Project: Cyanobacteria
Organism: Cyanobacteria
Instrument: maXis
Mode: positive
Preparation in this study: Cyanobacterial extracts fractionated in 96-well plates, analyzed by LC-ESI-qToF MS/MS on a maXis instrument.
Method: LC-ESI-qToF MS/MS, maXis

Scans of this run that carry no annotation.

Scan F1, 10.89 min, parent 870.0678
m/z 179.1158; rel 9 / m/z 226.9522; rel 36 / m/z 327.9084; rel 11 / m/z 359.8653; rel 10 / m/z 362.9267; rel 15 / m/z 390.8644; rel 12 / m/z 438.5015; rel 100 / m/z 439.5056; rel 33 / m/z 440.5044; rel 12 / m/z 441.2958; rel 31 / m/z 442.2531; rel 11 / m/z 442.3018; rel 16 / m/z 452.5287; rel 11 / m/z 454.4996; rel 19 / m/z 455.3143; rel 73 / m/z 456.3152; rel 18 / m/z 495.5555; rel 9 / m/z 533.3738; rel 12 / m/z 566.8958; rel 17 / m/z 613.3988; rel 10 / m/z 689.8002; rel 10 / m/z 702.8705; rel 24 / m/z 769.5436; rel 12 / m/z 770.5772; rel 13 / m/z 829.3147; rel 10 / m/z 838.8389; rel 11 / m/z 857.0539; rel 10 / m/z 866.8880; rel 11

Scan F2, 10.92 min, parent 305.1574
m/z 173.9566; rel 4 / m/z 174.9923; rel 4 / m/z 178.2058; rel 5 / m/z 201.1938; rel 4 / m/z 205.9444; rel 4 / m/z 206.9767; rel 4 / m/z 258.2075; rel 5 / m/z 261.1195; rel 3 / m/z 284.8187; rel 4 / m/z 285.1950; rel 3 / m/z 296.8022; rel 4 / m/z 303.0789; rel 6 / m/z 303.1031; rel 12 / m/z 303.1391; rel 4 / m/z 303.1819; rel 5 / m/z 305.1575; rel 100

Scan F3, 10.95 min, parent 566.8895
m/z 90.9786; rel 20 / m/z 156.1367; rel 16 / m/z 158.9649; rel 66 / m/z 171.0682; rel 14 / m/z 185.8855; rel 17 / m/z 226.9531; rel 86 / m/z 227.9588; rel 17 / m/z 228.9545; rel 20 / m/z 243.2899; rel 17 / m/z 243.9454; rel 18 / m/z 265.9574; rel 29 / m/z 294.9322; rel 45 / m/z 295.9254; rel 18 / m/z 310.3570; rel 18 / m/z 334.7917; rel 26 / m/z 362.9234; rel 100 / m/z 363.9293; rel 18 / m/z 364.9308; rel 15 / m/z 397.2171; rel 16 / m/z 430.9147; rel 47 / m/z 430.9667; rel 23 / m/z 431.9175; rel 22 / m/z 496.5750; rel 15 / m/z 520.5869; rel 20 / m/z 524.3390; rel 15 / m/z 536.3196; rel 20 / m/z 564.3497; rel 27 / m/z 564.8604; rel 24

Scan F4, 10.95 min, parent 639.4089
m/z 160.9708; rel 5 / m/z 200.9541; rel 6 / m/z 226.9498; rel 9 / m/z 265.9587; rel 6 / m/z 268.9672; rel 6 / m/z 283.2581; rel 11 / m/z 284.2718; rel 5 / m/z 285.2659; rel 5 / m/z 302.9718; rel 6 / m/z 306.9653; rel 5 / m/z 367.8604; rel 5 / m/z 368.9759; rel 5 / m/z 379.3042; rel 5 / m/z 389.2607; rel 6 / m/z 417.2611; rel 6 / m/z 418.2740; rel 6 / m/z 430.9208; rel 5 / m/z 441.2867; rel 6 / m/z 521.5764; rel 5 / m/z 569.3102; rel 9 / m/z 574.8135; rel 6 / m/z 596.3018; rel 6 / m/z 635.4294; rel 5 / m/z 636.5211; rel 7 / m/z 637.3121; rel 5 / m/z 637.3784; rel 9 / m/z 637.6891; rel 7 / m/z 639.4066; rel 100

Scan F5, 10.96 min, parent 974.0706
m/z 103.0745; rel 8 / m/z 159.9775; rel 8 / m/z 191.0522; rel 7 / m/z 201.0698; rel 8 / m/z 226.9491; rel 45 / m/z 227.9527; rel 12 / m/z 294.9376; rel 11 / m/z 335.9252; rel 8 / m/z 359.8690; rel 9 / m/z 362.9193; rel 14 / m/z 385.9418; rel 7 / m/z 390.0542; rel 7 / m/z 430.9103; rel 16 / m/z 480.5145; rel 12 / m/z 494.5637; rel 100 / m/z 494.6698; rel 7 / m/z 495.5677; rel 55 / m/z 496.5738; rel 9 / m/z 522.5950; rel 9 / m/z 527.3969; rel 8 / m/z 541.2117; rel 8 / m/z 553.5791; rel 8 / m/z 566.8975; rel 8 / m/z 627.9363; rel 8 / m/z 741.8583; rel 7 / m/z 770.8513; rel 12 / m/z 838.8304; rel 17 / m/z 903.5554; rel 8

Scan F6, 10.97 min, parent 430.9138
m/z 118.8815; rel 4 / m/z 134.0956; rel 5 / m/z 149.0242; rel 12 / m/z 152.0825; rel 4 / m/z 158.9653; rel 19 / m/z 160.9734; rel 4 / m/z 225.9561; rel 5 / m/z 226.9204; rel 5 / m/z 226.9519; rel 100 / m/z 227.9529; rel 6 / m/z 228.9607; rel 4 / m/z 239.1450; rel 4 / m/z 252.8781; rel 4 / m/z 265.9501; rel 4 / m/z 294.1719; rel 5 / m/z 297.0051; rel 4 / m/z 318.8575; rel 4 / m/z 361.2411; rel 4 / m/z 362.9324; rel 9 / m/z 367.1624; rel 6 / m/z 374.2746; rel 4 / m/z 388.1505; rel 4 / m/z 415.2561; rel 9 / m/z 428.4586; rel 4 / m/z 429.1675; rel 8 / m/z 429.2224; rel 4 / m/z 429.2589; rel 5 / m/z 429.3226; rel 18

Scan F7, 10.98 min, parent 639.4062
m/z 150.1449; rel 6 / m/z 171.0267; rel 6 / m/z 194.9480; rel 5 / m/z 216.9264; rel 5 / m/z 226.9520; rel 9 / m/z 252.8821; rel 7 / m/z 253.8134; rel 7 / m/z 265.9618; rel 13 / m/z 303.1418; rel 6 / m/z 333.9440; rel 5 / m/z 336.9220; rel 6 / m/z 352.8923; rel 5 / m/z 360.2894; rel 6 / m/z 430.9205; rel 8 / m/z 471.2759; rel 6 / m/z 496.8947; rel 5 / m/z 499.2978; rel 5 / m/z 504.9348; rel 5 / m/z 507.1017; rel 5 / m/z 515.3140; rel 5 / m/z 520.5839; rel 6 / m/z 544.4952; rel 5 / m/z 569.3114; rel 12 / m/z 570.3007; rel 9 / m/z 572.1878; rel 5 / m/z 617.4082; rel 5 / m/z 635.3998; rel 6 / m/z 639.4084; rel 100

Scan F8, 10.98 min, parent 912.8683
m/z 157.1008; rel 5 / m/z 158.9653; rel 5 / m/z 226.9509; rel 17 / m/z 278.1113; rel 4 / m/z 283.1021; rel 6 / m/z 307.2131; rel 5 / m/z 317.2213; rel 5 / m/z 395.1020; rel 4 / m/z 410.7578; rel 5 / m/z 434.7849; rel 4 / m/z 438.4988; rel 6 / m/z 439.1607; rel 4 / m/z 446.7810; rel 4 / m/z 471.9200; rel 4 / m/z 480.4059; rel 4 / m/z 480.5587; rel 6 / m/z 483.3156; rel 5 / m/z 494.4311; rel 4 / m/z 494.5657; rel 100 / m/z 495.5694; rel 49 / m/z 496.5700; rel 16 / m/z 496.8504; rel 4 / m/z 546.3405; rel 5 / m/z 578.3552; rel 4 / m/z 626.4116; rel 5 / m/z 875.5551; rel 5 / m/z 909.5436; rel 5 / m/z 910.5534; rel 6

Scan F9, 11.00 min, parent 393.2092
m/z 158.9644; rel 6 / m/z 168.1727; rel 5 / m/z 185.8934; rel 3 / m/z 226.9534; rel 10 / m/z 297.2824; rel 5 / m/z 311.0126; rel 3 / m/z 320.2302; rel 4 / m/z 325.0563; rel 4 / m/z 325.1603; rel 3 / m/z 326.8601; rel 3 / m/z 390.2503; rel 6 / m/z 391.1079; rel 5 / m/z 391.1787; rel 3 / m/z 393.2092; rel 100

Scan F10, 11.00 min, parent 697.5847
m/z 129.1019; rel 9 / m/z 135.1159; rel 10 / m/z 173.1568; rel 9 / m/z 226.8780; rel 8 / m/z 226.9521; rel 26 / m/z 243.1593; rel 10 / m/z 262.1915; rel 9 / m/z 267.8224; rel 11 / m/z 287.1275; rel 10 / m/z 362.9218; rel 15 / m/z 365.3677; rel 12 / m/z 415.3282; rel 25 / m/z 416.3347; rel 10 / m/z 422.8755; rel 9 / m/z 427.2392; rel 9 / m/z 430.9118; rel 17 / m/z 438.2894; rel 12 / m/z 464.3789; rel 9 / m/z 471.2664; rel 10 / m/z 497.5683; rel 10 / m/z 550.7512; rel 9 / m/z 613.9058; rel 10 / m/z 658.3790; rel 10 / m/z 681.7989; rel 10 / m/z 694.4230; rel 8 / m/z 694.9472; rel 8 / m/z 695.4729; rel 14 / m/z 697.5824; rel 100

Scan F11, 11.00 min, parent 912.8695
m/z 64.8949; rel 4 / m/z 117.0935; rel 4 / m/z 158.9644; rel 4 / m/z 226.9504; rel 14 / m/z 265.9594; rel 6 / m/z 279.1805; rel 5 / m/z 298.0481; rel 5 / m/z 362.9306; rel 9 / m/z 367.0740; rel 4 / m/z 401.9349; rel 7 / m/z 427.2433; rel 4 / m/z 430.9125; rel 5 / m/z 438.5033; rel 6 / m/z 469.3069; rel 4 / m/z 476.3263; rel 5 / m/z 481.5005; rel 5 / m/z 491.2754; rel 4 / m/z 494.5643; rel 100 / m/z 495.5677; rel 56 / m/z 496.5722; rel 12 / m/z 651.4268; rel 5 / m/z 815.9960; rel 5 / m/z 878.5813; rel 4 / m/z 880.8539; rel 5 / m/z 909.5530; rel 10 / m/z 909.6572; rel 4 / m/z 910.5556; rel 7 / m/z 910.6575; rel 5

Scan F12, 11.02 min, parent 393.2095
m/z 90.9804; rel 8 / m/z 109.0651; rel 4 / m/z 149.0248; rel 4 / m/z 158.9615; rel 3 / m/z 167.0776; rel 4 / m/z 182.8990; rel 4 / m/z 185.8907; rel 5 / m/z 224.9306; rel 4 / m/z 226.9558; rel 4 / m/z 241.1091; rel 5 / m/z 322.2599; rel 5 / m/z 323.0356; rel 4 / m/z 335.2721; rel 6 / m/z 362.1866; rel 5 / m/z 375.3141; rel 4 / m/z 391.1848; rel 4 / m/z 391.2574; rel 5 / m/z 393.2079; rel 100

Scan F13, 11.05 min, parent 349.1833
m/z 124.0823; rel 7 / m/z 195.1343; rel 5 / m/z 216.0596; rel 8 / m/z 284.8192; rel 5 / m/z 291.1892; rel 5 / m/z 307.2759; rel 7 / m/z 329.2074; rel 7 / m/z 337.6750; rel 5 / m/z 347.1789; rel 7 / m/z 347.2584; rel 7 / m/z 347.3806; rel 6 / m/z 349.1829; rel 100

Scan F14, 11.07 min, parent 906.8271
m/z 216.1537; rel 15 / m/z 226.9522; rel 100 / m/z 303.1944; rel 11 / m/z 362.9305; rel 27 / m/z 430.9196; rel 38 / m/z 444.8363; rel 12 / m/z 476.3065; rel 12 / m/z 494.5650; rel 90 / m/z 495.5777; rel 14 / m/z 498.9036; rel 11 / m/z 522.5916; rel 19 / m/z 523.6085; rel 11 / m/z 555.2455; rel 14 / m/z 566.8890; rel 12 / m/z 575.2674; rel 12 / m/z 605.8977; rel 15 / m/z 620.9406; rel 11 / m/z 625.2645; rel 12 / m/z 634.8771; rel 27 / m/z 635.8839; rel 12 / m/z 702.8711; rel 40 / m/z 770.8511; rel 12 / m/z 828.0394; rel 12 / m/z 889.3544; rel 11 / m/z 903.5681; rel 71 / m/z 904.3623; rel 13 / m/z 904.5681; rel 50 / m/z 904.6817; rel 12

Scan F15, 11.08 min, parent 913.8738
m/z 133.9898; rel 3 / m/z 165.0189; rel 4 / m/z 208.1331; rel 3 / m/z 226.9529; rel 6 / m/z 253.0599; rel 3 / m/z 277.1005; rel 3 / m/z 382.1869; rel 4 / m/z 420.8843; rel 4 / m/z 430.9084; rel 4 / m/z 452.5173; rel 4 / m/z 481.5549; rel 3 / m/z 482.3195; rel 3 / m/z 492.2352; rel 3 / m/z 494.5648; rel 100 / m/z 495.5669; rel 33 / m/z 496.5721; rel 13 / m/z 519.3212; rel 4 / m/z 542.9277; rel 3 / m/z 676.3328; rel 4 / m/z 733.9886; rel 3 / m/z 770.8746; rel 4 / m/z 812.2060; rel 3 / m/z 827.2778; rel 3 / m/z 841.5411; rel 4 / m/z 846.6179; rel 4 / m/z 910.5331; rel 4 / m/z 910.6456; rel 3 / m/z 911.5505; rel 5

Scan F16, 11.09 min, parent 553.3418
m/z 108.0889; rel 3 / m/z 182.0584; rel 3 / m/z 199.1026; rel 3 / m/z 216.9300; rel 3 / m/z 231.7585; rel 3 / m/z 253.3070; rel 3 / m/z 282.3125; rel 3 / m/z 299.0778; rel 3 / m/z 301.1534; rel 3 / m/z 317.3746; rel 4 / m/z 349.2759; rel 3 / m/z 438.8459; rel 3 / m/z 441.2171; rel 11 / m/z 442.2162; rel 5 / m/z 482.2620; rel 3 / m/z 497.2805; rel 100 / m/z 498.2854; rel 42 / m/z 499.2880; rel 8 / m/z 534.5576; rel 4 / m/z 538.3030; rel 6 / m/z 539.2661; rel 3 / m/z 550.6208; rel 5 / m/z 550.8357; rel 3 / m/z 551.2310; rel 3 / m/z 551.3534; rel 32 / m/z 551.5552; rel 3 / m/z 551.6329; rel 3 / m/z 551.8343; rel 11

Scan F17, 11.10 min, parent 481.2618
m/z 93.0695; rel 8 / m/z 157.0987; rel 7 / m/z 208.2366; rel 6 / m/z 228.2410; rel 12 / m/z 241.0979; rel 8 / m/z 257.2656; rel 8 / m/z 265.9605; rel 8 / m/z 268.3059; rel 6 / m/z 271.2376; rel 6 / m/z 277.0543; rel 6 / m/z 279.2184; rel 8 / m/z 289.2617; rel 6 / m/z 345.1336; rel 7 / m/z 384.3379; rel 6 / m/z 394.9330; rel 8 / m/z 415.2688; rel 6 / m/z 423.3282; rel 6 / m/z 435.3050; rel 6 / m/z 441.3010; rel 27 / m/z 453.3944; rel 6 / m/z 462.4702; rel 6 / m/z 462.5044; rel 6 / m/z 463.6951; rel 6 / m/z 470.9014; rel 8 / m/z 478.2702; rel 7 / m/z 478.3171; rel 8 / m/z 479.2683; rel 6 / m/z 481.2647; rel 100

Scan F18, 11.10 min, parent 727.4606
m/z 90.9789; rel 8 / m/z 184.8902; rel 7 / m/z 226.9529; rel 13 / m/z 227.9686; rel 7 / m/z 243.0611; rel 6 / m/z 252.8796; rel 9 / m/z 320.8667; rel 9 / m/z 355.9356; rel 6 / m/z 358.2637; rel 7 / m/z 416.9252; rel 7 / m/z 431.7453; rel 6 / m/z 468.3137; rel 7 / m/z 475.9985; rel 6 / m/z 589.9011; rel 6 / m/z 607.3854; rel 6 / m/z 619.8900; rel 6 / m/z 627.9086; rel 6 / m/z 635.4517; rel 6 / m/z 661.3065; rel 6 / m/z 685.4400; rel 8 / m/z 686.4429; rel 11 / m/z 692.4658; rel 8 / m/z 716.4738; rel 7 / m/z 723.6145; rel 17 / m/z 724.6198; rel 9 / m/z 724.8781; rel 7 / m/z 725.4291; rel 7 / m/z 727.4635; rel 100

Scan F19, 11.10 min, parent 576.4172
m/z 122.0976; rel 9 / m/z 151.1003; rel 9 / m/z 251.0478; rel 26 / m/z 265.9677; rel 8 / m/z 271.1234; rel 9 / m/z 304.9750; rel 14 / m/z 307.1101; rel 40 / m/z 307.1651; rel 9 / m/z 308.0901; rel 9 / m/z 339.0388; rel 10 / m/z 353.1812; rel 9 / m/z 363.1777; rel 76 / m/z 364.1731; rel 26 / m/z 408.1895; rel 9 / m/z 419.2322; rel 31 / m/z 420.2347; rel 11 / m/z 431.2244; rel 9 / m/z 436.9467; rel 9 / m/z 475.2971; rel 55 / m/z 476.3072; rel 41 / m/z 477.2964; rel 14 / m/z 493.2781; rel 9 / m/z 520.3535; rel 100 / m/z 520.4804; rel 9 / m/z 521.3630; rel 45 / m/z 522.3678; rel 10 / m/z 573.3305; rel 17 / m/z 574.4316; rel 19

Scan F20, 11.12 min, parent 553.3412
m/z 122.0951; rel 2 / m/z 133.1087; rel 1 / m/z 158.9673; rel 1 / m/z 219.2102; rel 1 / m/z 265.9612; rel 2 / m/z 301.2184; rel 2 / m/z 315.2855; rel 1 / m/z 352.9084; rel 1 / m/z 364.0877; rel 1 / m/z 397.2454; rel 1 / m/z 423.3315; rel 1 / m/z 424.4968; rel 1 / m/z 441.2171; rel 2 / m/z 475.0166; rel 1 / m/z 484.3470; rel 1 / m/z 497.2795; rel 100 / m/z 498.2820; rel 43 / m/z 499.2871; rel 6 / m/z 500.3517; rel 1 / m/z 505.3263; rel 6 / m/z 506.3334; rel 5 / m/z 515.3018; rel 1 / m/z 515.4725; rel 1 / m/z 516.5134; rel 2 / m/z 538.3074; rel 2 / m/z 550.6222; rel 1 / m/z 551.3566; rel 25 / m/z 553.3405; rel 3

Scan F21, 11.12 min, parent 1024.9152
m/z 135.0052; rel 4 / m/z 158.9611; rel 5 / m/z 226.9536; rel 6 / m/z 243.9377; rel 4 / m/z 362.9263; rel 7 / m/z 416.9609; rel 4 / m/z 419.2357; rel 4 / m/z 430.9160; rel 7 / m/z 432.9445; rel 4 / m/z 482.9047; rel 4 / m/z 493.3080; rel 4 / m/z 494.5650; rel 100 / m/z 495.5690; rel 26 / m/z 496.5719; rel 16 / m/z 537.9024; rel 5 / m/z 567.9067; rel 5 / m/z 569.3970; rel 5 / m/z 621.4704; rel 4 / m/z 690.5906; rel 4 / m/z 719.8524; rel 4 / m/z 853.5394; rel 5 / m/z 888.8664; rel 4 / m/z 905.7860; rel 4 / m/z 908.2915; rel 5 / m/z 926.7992; rel 5 / m/z 961.7497; rel 5 / m/z 1021.8960; rel 6 / m/z 1022.7933; rel 4

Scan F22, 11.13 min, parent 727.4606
m/z 158.9673; rel 7 / m/z 190.0990; rel 5 / m/z 196.0362; rel 5 / m/z 214.1216; rel 6 / m/z 223.8103; rel 6 / m/z 226.9492; rel 5 / m/z 232.1005; rel 5 / m/z 236.1446; rel 6 / m/z 251.1540; rel 6 / m/z 361.7295; rel 6 / m/z 362.9293; rel 10 / m/z 478.4801; rel 5 / m/z 599.4220; rel 7 / m/z 605.4207; rel 7 / m/z 607.4007; rel 5 / m/z 613.3996; rel 6 / m/z 642.4230; rel 5 / m/z 658.3483; rel 6 / m/z 661.4716; rel 5 / m/z 684.4360; rel 8 / m/z 695.8727; rel 6 / m/z 707.1057; rel 5 / m/z 723.4982; rel 5 / m/z 723.6103; rel 6 / m/z 724.4672; rel 6 / m/z 724.5394; rel 7 / m/z 725.4554; rel 11 / m/z 727.4586; rel 100

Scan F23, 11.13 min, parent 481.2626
m/z 45.9643; rel 6 / m/z 107.9666; rel 6 / m/z 127.1472; rel 5 / m/z 149.0981; rel 6 / m/z 157.1009; rel 6 / m/z 210.1129; rel 5 / m/z 226.9535; rel 5 / m/z 239.1698; rel 6 / m/z 246.8608; rel 5 / m/z 254.2926; rel 6 / m/z 257.3038; rel 7 / m/z 271.2310; rel 7 / m/z 276.0144; rel 5 / m/z 289.2536; rel 5 / m/z 328.9873; rel 5 / m/z 355.3434; rel 6 / m/z 359.6619; rel 5 / m/z 365.8101; rel 5 / m/z 383.3390; rel 8 / m/z 384.3410; rel 5 / m/z 394.4419; rel 6 / m/z 423.3244; rel 20 / m/z 441.2968; rel 40 / m/z 442.2978; rel 12 / m/z 465.3261; rel 5 / m/z 466.4238; rel 6 / m/z 479.2663; rel 8 / m/z 481.2620; rel 100

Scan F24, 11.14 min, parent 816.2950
m/z 226.9534; rel 30 / m/z 339.2188; rel 12 / m/z 350.2339; rel 12 / m/z 356.9854; rel 11 / m/z 362.9265; rel 19 / m/z 366.7492; rel 14 / m/z 416.7802; rel 11 / m/z 430.9136; rel 15 / m/z 498.9018; rel 16 / m/z 505.6755; rel 11 / m/z 592.8010; rel 11 / m/z 729.4835; rel 12 / m/z 744.8621; rel 13 / m/z 754.7808; rel 12 / m/z 771.1794; rel 11 / m/z 771.8705; rel 11 / m/z 779.7659; rel 20 / m/z 780.0261; rel 21 / m/z 803.1851; rel 12 / m/z 804.3362; rel 11 / m/z 810.8064; rel 11 / m/z 812.0593; rel 16 / m/z 813.3189; rel 12 / m/z 813.5119; rel 13 / m/z 813.7753; rel 12 / m/z 814.5419; rel 21 / m/z 814.7681; rel 21 / m/z 816.2889; rel 100

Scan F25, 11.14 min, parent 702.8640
m/z 107.0849; rel 10 / m/z 158.9639; rel 38 / m/z 226.9508; rel 100 / m/z 227.9536; rel 14 / m/z 253.1375; rel 10 / m/z 257.0952; rel 13 / m/z 271.0790; rel 11 / m/z 282.1741; rel 12 / m/z 294.9409; rel 14 / m/z 335.2205; rel 13 / m/z 362.4247; rel 12 / m/z 362.9276; rel 46 / m/z 371.2414; rel 14 / m/z 423.2533; rel 10 / m/z 430.9134; rel 71 / m/z 431.9139; rel 11 / m/z 432.2885; rel 15 / m/z 468.2890; rel 12 / m/z 480.2034; rel 11 / m/z 498.8938; rel 20 / m/z 514.3231; rel 13 / m/z 515.3075; rel 10 / m/z 560.3550; rel 16 / m/z 566.8868; rel 14 / m/z 634.8752; rel 12 / m/z 654.4431; rel 17 / m/z 699.0758; rel 10 / m/z 699.6141; rel 11

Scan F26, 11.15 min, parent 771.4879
m/z 122.0955; rel 29 / m/z 158.9646; rel 20 / m/z 189.0877; rel 9 / m/z 200.9506; rel 9 / m/z 216.7908; rel 9 / m/z 226.9536; rel 43 / m/z 246.1316; rel 8 / m/z 265.1739; rel 10 / m/z 282.8365; rel 8 / m/z 316.6992; rel 8 / m/z 327.2141; rel 8 / m/z 353.2237; rel 9 / m/z 362.9253; rel 10 / m/z 430.9149; rel 26 / m/z 452.2944; rel 11 / m/z 483.2831; rel 8 / m/z 498.9016; rel 20 / m/z 499.3314; rel 8 / m/z 511.8300; rel 9 / m/z 517.3256; rel 8 / m/z 566.8786; rel 13 / m/z 577.3674; rel 8 / m/z 597.3988; rel 8 / m/z 634.8707; rel 10 / m/z 735.9914; rel 8 / m/z 767.5195; rel 8 / m/z 769.5420; rel 9 / m/z 771.4814; rel 100

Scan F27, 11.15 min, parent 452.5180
m/z 139.9068; rel 8 / m/z 184.8904; rel 12 / m/z 187.0760; rel 8 / m/z 227.1144; rel 7 / m/z 254.2836; rel 5 / m/z 257.2994; rel 6 / m/z 315.1568; rel 5 / m/z 316.1823; rel 7 / m/z 329.1411; rel 6 / m/z 340.8336; rel 7 / m/z 349.7908; rel 7 / m/z 365.1654; rel 7 / m/z 366.1282; rel 6 / m/z 382.3286; rel 5 / m/z 385.2215; rel 5 / m/z 448.5352; rel 6 / m/z 450.1938; rel 6 / m/z 450.2946; rel 7 / m/z 450.3748; rel 6 / m/z 452.5158; rel 100

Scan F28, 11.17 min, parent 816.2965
m/z 175.1316; rel 19 / m/z 226.9522; rel 39 / m/z 237.0681; rel 21 / m/z 275.1180; rel 21 / m/z 292.3066; rel 21 / m/z 317.2308; rel 21 / m/z 325.2281; rel 22 / m/z 425.2991; rel 23 / m/z 479.8548; rel 21 / m/z 504.3234; rel 19 / m/z 504.8168; rel 20 / m/z 540.9186; rel 21 / m/z 599.3952; rel 20 / m/z 645.4810; rel 19 / m/z 711.3165; rel 29 / m/z 749.5411; rel 20 / m/z 751.4822; rel 28 / m/z 767.5695; rel 21 / m/z 780.0110; rel 36 / m/z 785.7060; rel 26 / m/z 790.5446; rel 21 / m/z 794.9547; rel 34 / m/z 798.3983; rel 21 / m/z 802.5483; rel 39 / m/z 811.0562; rel 20 / m/z 812.7405; rel 21 / m/z 813.4924; rel 25 / m/z 816.2904; rel 100

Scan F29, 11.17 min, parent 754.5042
m/z 226.9486; rel 67 / m/z 226.9796; rel 39 / m/z 227.2000; rel 73 / m/z 236.1436; rel 41 / m/z 242.9324; rel 43 / m/z 265.9606; rel 67 / m/z 430.9100; rel 43 / m/z 450.9919; rel 40 / m/z 468.3065; rel 49 / m/z 475.2229; rel 45 / m/z 517.8318; rel 44 / m/z 518.8513; rel 53 / m/z 522.6300; rel 40 / m/z 534.3334; rel 40 / m/z 565.3793; rel 46 / m/z 654.9254; rel 42 / m/z 677.4552; rel 40 / m/z 683.4357; rel 48 / m/z 686.2432; rel 47 / m/z 712.3736; rel 46 / m/z 717.5139; rel 40 / m/z 736.4832; rel 50 / m/z 745.0635; rel 44 / m/z 751.4990; rel 55 / m/z 752.5095; rel 47 / m/z 752.6152; rel 56 / m/z 752.6721; rel 50 / m/z 754.5002; rel 100

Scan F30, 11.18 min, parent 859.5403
m/z 226.9518; rel 29 / m/z 243.9402; rel 10 / m/z 254.2820; rel 9 / m/z 301.2137; rel 10 / m/z 362.9327; rel 13 / m/z 365.8961; rel 10 / m/z 402.9844; rel 9 / m/z 439.4982; rel 14 / m/z 441.2984; rel 17 / m/z 483.6509; rel 10 / m/z 494.5595; rel 13 / m/z 495.5655; rel 13 / m/z 497.8251; rel 10 / m/z 527.8572; rel 9 / m/z 552.9737; rel 12 / m/z 583.8658; rel 11 / m/z 653.1185; rel 9 / m/z 702.8595; rel 12 / m/z 719.8401; rel 10 / m/z 782.7187; rel 10 / m/z 787.8480; rel 10 / m/z 825.5568; rel 11 / m/z 828.2009; rel 12 / m/z 828.2811; rel 9 / m/z 841.5653; rel 9 / m/z 856.6554; rel 10 / m/z 857.5533; rel 15 / m/z 859.5306; rel 100
